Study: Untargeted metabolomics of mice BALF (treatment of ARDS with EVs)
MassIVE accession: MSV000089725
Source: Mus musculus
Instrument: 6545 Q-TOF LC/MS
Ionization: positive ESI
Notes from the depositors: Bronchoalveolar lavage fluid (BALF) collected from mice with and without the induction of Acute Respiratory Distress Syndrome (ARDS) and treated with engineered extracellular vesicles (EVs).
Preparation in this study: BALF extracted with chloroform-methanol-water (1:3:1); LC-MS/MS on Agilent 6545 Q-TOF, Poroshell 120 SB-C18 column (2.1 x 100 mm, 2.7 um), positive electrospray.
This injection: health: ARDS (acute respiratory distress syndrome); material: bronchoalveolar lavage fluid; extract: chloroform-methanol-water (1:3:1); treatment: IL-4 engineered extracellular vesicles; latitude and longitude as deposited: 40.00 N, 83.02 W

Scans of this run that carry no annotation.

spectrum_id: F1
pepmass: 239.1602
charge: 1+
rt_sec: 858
m/z                 relative abundance
239.159             100.0
144.939             75.3
148.955             52.3
163.148             50.7
188.928             45.1
176.948             42.0
105.030             9.9
145.004             2.9

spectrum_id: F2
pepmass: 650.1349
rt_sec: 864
m/z                 relative abundance
650.135             100.0
645.583             5.6
643.213             5.3
645.372             5.0
646.130             4.9
190.118             4.9
626.235             4.8
642.867             4.8
636.042             4.8
635.702             4.7

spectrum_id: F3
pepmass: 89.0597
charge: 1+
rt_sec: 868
m/z                 relative abundance
71.929              100.0
56.942              75.3
57.069              73.9
86.951              57.7
60.987              36.6
60.957              32.0
72.935              28.1
89.058              26.9
60.994              15.9
71.959              13.7

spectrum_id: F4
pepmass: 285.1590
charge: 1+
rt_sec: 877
m/z                 relative abundance
211.087             100.0
183.089             56.2
285.158             15.7
207.170             14.2
210.073             12.6
253.133             12.4
184.094             7.0
189.046             5.8
166.072             5.2
253.105             3.6

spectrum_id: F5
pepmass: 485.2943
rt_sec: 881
m/z                 relative abundance
485.297             100.0
483.296             28.6
483.464             24.5
463.287             23.0
221.139             21.8
419.250             18.3
89.060              18.0
441.275             17.0
309.189             14.1
243.152             13.6

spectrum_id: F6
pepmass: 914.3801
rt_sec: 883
m/z                 relative abundance
914.385             100.0
900.200             8.3
89.057              7.1
905.052             6.4
873.511             5.1
900.108             4.5
73.063              4.2
912.801             4.1
131.067             3.9
902.211             3.9

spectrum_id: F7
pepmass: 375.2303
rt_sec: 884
m/z                 relative abundance
243.150             100.0
221.136             100.0
287.177             78.6
199.128             70.9
375.234             49.7
265.163             45.3
353.211             35.8
309.195             34.5
346.196             34.1
316.853             22.8

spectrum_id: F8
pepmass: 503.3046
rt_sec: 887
m/z                 relative abundance
503.305             100.0
221.139             26.5
501.729             23.9
501.556             14.3
89.058              12.8
133.084             12.2
501.486             11.7
177.110             11.4
309.188             10.9
342.221             9.8

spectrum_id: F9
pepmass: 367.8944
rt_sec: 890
m/z                 relative abundance
309.188             100.0
279.838             94.5
265.165             42.0
309.858             40.3
250.822             37.5
221.140             36.8
323.866             32.5
332.799             24.8
245.151             24.7
133.087             23.6

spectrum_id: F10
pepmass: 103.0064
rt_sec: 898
m/z                 relative abundance
103.005             100.0
70.982              34.1
59.014              11.8
74.032              10.7
73.024              10.7
74.056              0.9

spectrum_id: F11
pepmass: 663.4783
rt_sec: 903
m/z                 relative abundance
663.481             100.0
617.360             6.5
661.460             4.4
89.060              4.1
484.290             4.0
649.931             3.9
654.368             3.9
637.134             3.8
658.754             3.8
221.139             3.5

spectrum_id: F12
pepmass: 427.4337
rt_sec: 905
m/z                 relative abundance
427.434             100.0
395.404             15.4
298.686             8.2
339.342             8.1
393.824             7.9
377.181             4.5
102.127             4.1
412.210             4.0
89.058              3.9
216.962             3.6
